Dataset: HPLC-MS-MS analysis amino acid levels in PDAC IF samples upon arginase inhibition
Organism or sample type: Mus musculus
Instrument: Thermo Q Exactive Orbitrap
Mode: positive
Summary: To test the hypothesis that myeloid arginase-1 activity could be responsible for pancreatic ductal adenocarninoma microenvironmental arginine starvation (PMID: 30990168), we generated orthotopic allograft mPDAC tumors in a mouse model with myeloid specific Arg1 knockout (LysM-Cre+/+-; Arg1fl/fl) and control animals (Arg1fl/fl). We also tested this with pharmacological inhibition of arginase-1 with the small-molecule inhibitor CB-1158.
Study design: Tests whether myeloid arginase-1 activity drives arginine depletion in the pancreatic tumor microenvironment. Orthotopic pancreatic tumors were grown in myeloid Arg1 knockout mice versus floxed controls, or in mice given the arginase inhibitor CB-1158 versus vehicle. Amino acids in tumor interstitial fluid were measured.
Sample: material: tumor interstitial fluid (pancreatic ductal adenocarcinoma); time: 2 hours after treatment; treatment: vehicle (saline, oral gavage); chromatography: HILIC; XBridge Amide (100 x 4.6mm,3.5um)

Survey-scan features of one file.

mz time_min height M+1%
454.292 5.89 3.4e6 23
470.369 5.89 2.5e6 25
468.308 5.89 1.5e6 23
95.060 5.92 1.2e6 -
316.248 5.94 1.0e6 18
228.174 5.97 3.3e6 17
314.232 5.99 1.3e6 16
153.066 6.04 2.1e6 7
473.264 6.04 1.0e6 -
181.028 6.09 1.1e7 -
132.102 6.09 2.5e6 -
208.154 6.09 1.9e6 8
331.151 6.09 1.3e6 12
199.038 6.09 1.2e6 -
222.005 6.09 1.1e6 6
165.051 6.09 1.1e6 -
288.217 6.14 1.7e6 -
310.201 6.14 1.4e6 16
479.806 6.16 1.0e6 52
467.180 6.18 1.4e8 18
484.206 6.18 3.1e7 19
489.162 6.18 1.1e7 18
353.232 6.18 1.9e6 20
83.060 6.21 9.0e6 -
222.055 6.23 3.2e6 -
241.049 6.23 1.8e6 8
118.086 6.23 1.1e6 -
167.079 6.25 1.5e6 -
203.150 6.25 1.2e6 7
61.040 6.28 1.4e6 -
202.180 6.30 1.7e6 11
183.053 6.33 4.0e6 18
167.079 6.33 2.8e6 5
61.040 6.35 7.9e6 1
79.990 6.35 3.2e6 -
64.016 6.35 3.0e6 -
105.042 6.35 2.3e6 4
83.060 6.38 6.3e6 -
121.040 6.38 1.7e6 -
111.537 6.38 1.3e6 -
61.040 6.40 9.1e6 1
146.165 6.40 7.6e6 8
200.034 6.40 6.3e6 5
219.040 6.40 2.7e6 6
102.066 6.40 1.7e6 3
241.060 6.40 1.4e6 7
260.185 6.42 3.0e6 12
90.055 6.49 1.2e6 -
126.128 6.54 1.2e7 9
181.028 6.57 1.2e7 6
200.023 6.57 2.3e6 6
81.045 6.57 2.0e6 -
140.002 6.57 1.4e6 4
178.134 6.59 5.5e6 10
222.055 6.59 2.4e6 -
241.049 6.59 2.3e6 -
222.005 6.59 1.9e6 7
237.979 6.59 1.4e6 5
245.233 6.62 2.2e6 12
81.045 6.62 2.2e6 -
165.051 6.62 1.5e6 -
136.940 6.64 3.3e6 -
197.103 6.64 1.4e6 9
90.055 6.64 1.3e6 -
268.104 6.64 1.1e6 12
174.149 6.64 1.0e6 8
129.139 6.64 9.9e5 7
203.223 6.66 8.2e6 10
79.990 6.66 2.9e6 -
120.966 6.66 2.0e6 3
175.002 6.69 9.1e6 5
137.046 6.71 4.3e7 5
172.119 6.71 9.2e6 5
159.028 6.71 4.2e6 4
152.022 6.71 3.5e6 4
136.048 6.71 2.8e6 3
104.992 6.71 1.5e6 -
114.066 6.74 2.5e7 4
83.060 6.74 7.4e6 -
200.139 6.74 4.5e6 8
142.086 6.74 4.3e6 7
64.016 6.74 2.8e6 2
227.125 6.74 2.1e6 -
112.896 6.74 1.5e6 -
121.040 6.74 1.4e6 6
118.086 6.74 1.3e6 -
246.170 6.76 6.4e6 11
195.099 6.76 4.4e6 6
247.166 6.76 1.9e6 -
250.104 6.76 1.8e6 9
302.196 6.76 1.2e6 15
153.090 6.76 1.0e6 -
150.112 6.88 2.1e7 6
158.154 6.94 1.2e6 9
232.154 6.97 1.7e7 12
166.086 7.04 2.6e6 -
137.046 7.09 1.5e7 6
269.088 7.09 6.5e6 10
160.133 7.09 4.4e6 7
307.043 7.11 6.3e6 9
327.140 7.11 5.3e6 12
291.069 7.11 1.3e6 10
205.097 7.14 4.6e7 11
188.070 7.14 1.3e7 11
83.060 7.14 6.4e6 -
86.096 7.14 3.0e6 -
79.990 7.14 1.7e6 -
81.045 7.14 1.7e6 -
105.042 7.14 1.6e6 -
176.113 7.16 1.2e8 -
166.086 7.16 8.6e7 7
129.105 7.16 2.1e7 -
120.081 7.16 1.2e7 11
175.110 7.16 9.5e6 -
128.101 7.16 1.3e6 -
220.118 7.18 3.6e6 9
86.096 7.21 1.2e7 5
64.016 7.21 3.1e6 -
112.896 7.21 1.1e6 -
96.922 7.21 9.8e5 -
132.102 7.23 2.1e8 0
139.119 7.23 1.5e8 0
133.105 7.23 1.4e7 3
138.116 7.23 6.3e6 -
153.090 7.23 1.4e6 -
173.128 7.23 1.3e6 9
117.113 7.23 1.2e6 -
339.132 7.23 1.2e6 9
86.096 7.25 1.1e7 5
118.086 7.25 1.6e6 -
201.052 7.25 1.3e6 6
122.081 7.25 1.2e6 4
243.099 7.28 1.9e7 8
265.081 7.28 3.9e6 6
281.055 7.28 3.8e6 7
90.055 7.28 1.9e6 -
150.977 7.28 1.5e6 -
135.003 7.28 1.4e6 -
247.166 7.28 1.3e6 12
374.193 7.28 1.0e6 19
64.016 7.30 2.7e6 -
302.145 7.30 1.6e6 10
118.122 7.30 1.2e6 -
303.036 7.30 1.1e6 9
218.138 7.33 2.8e7 10
202.118 7.33 1.8e6 9
244.092 7.35 3.9e6 8
282.048 7.35 3.0e6 14
266.074 7.35 1.3e6 9
112.050 7.35 1.2e6 4
134.117 7.37 1.5e6 8
92.110 7.40 8.4e6 -
114.066 7.42 2.1e6 -
146.165 7.44 7.4e6 8
129.138 7.44 1.1e6 6
199.057 7.44 9.7e5 -
203.223 7.47 9.3e6 10
139.050 7.47 3.6e6 7
211.273 7.47 9.8e5 -
105.042 7.49 2.4e6 5
64.016 7.52 3.8e6 2
79.990 7.52 2.6e6 -
262.165 7.52 1.1e6 14
115.087 7.52 1.0e6 -
150.058 7.54 5.4e7 5
138.048 7.54 7.7e6 -
133.032 7.54 6.4e6 4
155.069 7.54 3.5e6 -
245.233 7.54 2.5e6 12
241.049 7.54 1.8e6 9
136.940 7.54 1.8e6 -
122.097 7.54 1.5e6 -
109.063 7.54 1.4e6 -
200.036 7.54 1.1e6 -
140.002 7.54 1.1e6 -
156.072 7.56 8.3e7 -
176.139 7.56 5.4e7 8
181.028 7.56 9.6e6 5
104.107 7.56 7.1e6 -
257.147 7.56 4.3e6 8
158.068 7.56 3.5e6 -
222.055 7.56 1.7e6 -
216.010 7.56 1.6e6 -
320.301 7.56 1.4e6 17
118.086 7.59 3.3e8 0
273.121 7.59 2.4e6 12
156.042 7.61 4.9e7 5
140.068 7.61 3.4e7 5
119.089 7.61 1.7e7 2
144.102 7.61 3.3e6 8
235.165 7.61 3.2e6 9
200.023 7.61 2.1e6 6
120.966 7.61 1.4e6 -
165.051 7.61 1.4e6 12
104.992 7.61 1.2e6 -
222.005 7.61 1.2e6 7
118.082 7.63 2.0e6 -
221.185 7.66 5.4e7 10
242.078 7.70 2.9e6 9
104.102 7.70 1.4e6 -
204.123 7.73 9.6e7 10
83.060 7.73 5.7e6 -
243.183 7.73 3.4e6 9
226.104 7.73 3.0e6 10
307.222 7.73 1.1e6 14
104.107 7.75 2.6e8 0
192.108 7.75 3.9e7 -
182.081 7.75 2.5e7 9
105.110 7.75 1.4e7 2
191.105 7.75 2.5e6 -
174.085 7.75 2.4e6 -
165.054 7.75 1.9e6 9
136.075 7.75 1.8e6 10
72.081 7.77 6.6e6 5
77.091 7.77 3.8e6 -
148.097 7.77 2.0e6 6
145.099 7.77 2.0e6 -
185.959 7.77 1.7e6 -
124.100 7.80 4.4e7 0
138.055 7.80 5.6e6 6
123.097 7.80 1.4e6 -
317.122 7.80 1.4e6 -
248.149 7.80 1.1e6 17
148.004 7.82 9.7e6 3
398.032 7.82 2.0e6 8
249.114 7.82 2.0e6 -
104.110 7.82 1.9e6 -
141.066 7.82 1.0e6 -
159.113 7.82 9.9e5 10
122.084 7.85 6.4e6 -
126.016 7.85 1.9e6 -
126.028 7.85 9.6e5 -
167.048 7.87 1.5e7 3
108.011 7.87 1.4e6 -
126.022 7.89 3.9e8 0
251.036 7.89 2.8e7 3
143.048 7.89 2.4e7 2
376.050 7.89 8.9e6 6
127.025 7.89 8.8e6 -
104.071 7.89 7.0e6 4
127.021 7.89 2.8e6 -
393.077 7.89 1.6e6 10
70.065 7.92 3.8e6 -
414.007 7.92 1.3e6 8
163.977 7.94 8.8e6 -
70.065 7.96 7.8e6 4
83.060 7.96 5.8e6 -
241.085 7.96 4.2e6 9
75.075 7.96 3.2e6 -
247.099 7.96 2.2e6 -
116.070 7.99 2.1e8 6
122.084 7.99 1.3e8 -
130.086 7.99 3.4e6 6
121.081 8.01 4.5e6 -
70.065 8.04 7.7e6 4
247.057 8.04 1.7e6 9
268.051 8.11 1.5e7 8
203.223 8.11 2.8e6 10
230.095 8.13 1.8e7 9
252.077 8.13 7.8e6 8
104.107 8.18 7.5e7 -
282.119 8.20 1.5e6 11
189.123 8.20 1.0e6 9
83.060 8.23 4.9e6 -
166.086 8.23 4.0e6 8
176.128 8.23 2.9e6 6
146.165 8.25 3.4e6 6
241.154 8.25 2.3e6 12
90.055 8.28 2.5e6 -
137.071 8.33 3.4e6 -
104.992 8.33 1.2e6 -
136.940 8.33 1.2e6 -
247.166 8.35 1.4e6 13
118.122 8.35 1.2e6 6
126.022 8.37 1.0e7 -
204.123 8.37 5.4e6 -
176.139 8.37 4.7e6 -
110.027 8.37 3.7e6 -
124.100 8.37 2.5e6 -
143.048 8.37 9.8e5 -
94.062 8.40 4.0e6 -
175.107 8.40 1.1e6 -
90.055 8.42 4.3e7 -
146.081 8.42 1.2e6 -
162.112 8.45 4.9e8 7
132.067 8.45 1.2e7 5
184.094 8.45 4.5e6 7
200.068 8.45 4.1e6 8
163.110 8.45 1.6e6 -
323.217 8.47 3.3e6 14
90.055 8.49 6.5e7 0
94.062 8.49 1.1e7 -
131.081 8.49 1.3e6 -
170.032 8.52 1.4e7 4
83.060 8.52 6.7e6 -
118.086 8.52 4.9e6 -
136.048 8.52 2.7e6 4
91.058 8.52 2.0e6 4
162.103 8.52 1.3e6 -
285.127 8.52 1.2e6 -
293.181 8.52 1.0e6 13
132.077 8.54 4.0e8 0
263.146 8.54 2.2e7 7
133.080 8.54 1.8e7 1
154.058 8.54 1.2e7 4
133.074 8.54 4.2e6 4
114.066 8.59 5.3e6 4
74.060 8.59 2.0e6 4
120.065 8.61 2.8e7 4
125.076 8.61 2.1e7 -
389.179 8.61 1.6e7 13
126.022 8.66 2.9e6 -
258.110 8.68 5.2e8 9
296.065 8.68 3.7e7 8
280.091 8.68 2.7e7 8
118.086 8.68 8.9e6 -
316.162 8.68 7.8e6 11
204.123 8.68 3.1e6 -
172.067 8.68 2.9e6 -
102.055 8.68 2.4e6 4
166.053 8.68 1.9e6 7
193.154 8.68 1.8e6 -
229.154 8.68 1.5e6 10
308.090 8.68 1.3e6 10
207.145 8.68 1.2e6 7
176.139 8.68 1.1e6 -
326.107 8.68 1.0e6 -
84.044 8.68 9.8e5 -
118.061 8.71 5.1e6 3
184.073 8.71 1.0e6 -
76.076 8.73 1.2e7 -
148.060 8.75 2.4e8 6
154.074 8.75 2.6e7 -
333.178 8.75 5.6e6 12
102.055 8.75 2.6e6 4
104.070 8.75 2.2e6 5
136.064 8.75 2.2e6 -
258.128 8.75 1.1e6 -
153.071 8.75 1.1e6 -
76.039 8.78 5.9e6 3
171.076 8.78 4.1e6 7
84.044 8.78 3.4e6 3
170.092 8.78 1.9e6 9
169.058 8.78 1.6e6 6
147.070 8.78 1.0e6 -
79.043 8.78 1.0e6 -
130.050 8.80 8.1e7 5
104.107 8.80 1.3e7 -
193.154 8.80 1.8e6 -
148.072 8.80 1.1e6 -
147.076 8.83 1.7e8 0
151.144 8.83 2.6e7 6
148.079 8.83 1.0e7 1
83.060 8.83 6.7e6 -
132.102 8.83 6.5e6 -
114.066 8.83 4.7e6 -
238.045 8.83 1.4e6 -
146.117 8.85 5.0e7 8
76.076 8.85 2.4e7 3
185.032 8.85 7.9e6 6
216.063 8.88 2.7e7 5
165.088 8.88 1.3e7 -
156.077 8.88 1.2e7 6
79.990 8.88 6.6e6 -
134.045 8.88 6.5e6 5
162.076 8.88 3.9e6 7
207.014 8.88 1.0e6 -
198.052 8.88 1.0e6 -
254.019 8.90 8.0e6 5
139.055 8.90 2.0e6 -
110.057 8.90 1.6e6 -
126.102 8.90 1.3e6 -
203.223 8.90 1.2e6 10
348.069 8.90 1.1e6 11
146.165 8.90 1.1e6 9
160.133 8.92 9.0e7 9
222.988 8.92 4.5e6 6
291.974 8.92 2.6e6 5
114.031 8.92 1.4e6 -
81.045 8.92 1.3e6 -
203.101 8.92 1.3e6 -
133.061 8.95 6.7e6 4
209.956 8.95 3.0e6 5
184.073 8.95 2.3e6 -
106.050 8.95 1.9e6 -
198.089 8.97 6.9e6 7
176.103 8.97 4.9e6 5
166.950 8.97 3.9e6 -
81.988 8.97 1.3e6 -
181.119 9.00 5.5e7 1
219.075 9.00 3.6e7 1
79.990 9.00 1.6e7 -
164.093 9.00 1.2e7 -
112.896 9.00 3.4e6 -
214.058 9.00 3.3e6 6
156.042 9.00 1.9e6 -
200.068 9.00 1.8e6 -
180.116 9.00 1.8e6 -
159.076 9.00 1.3e6 -
218.072 9.00 1.0e6 -
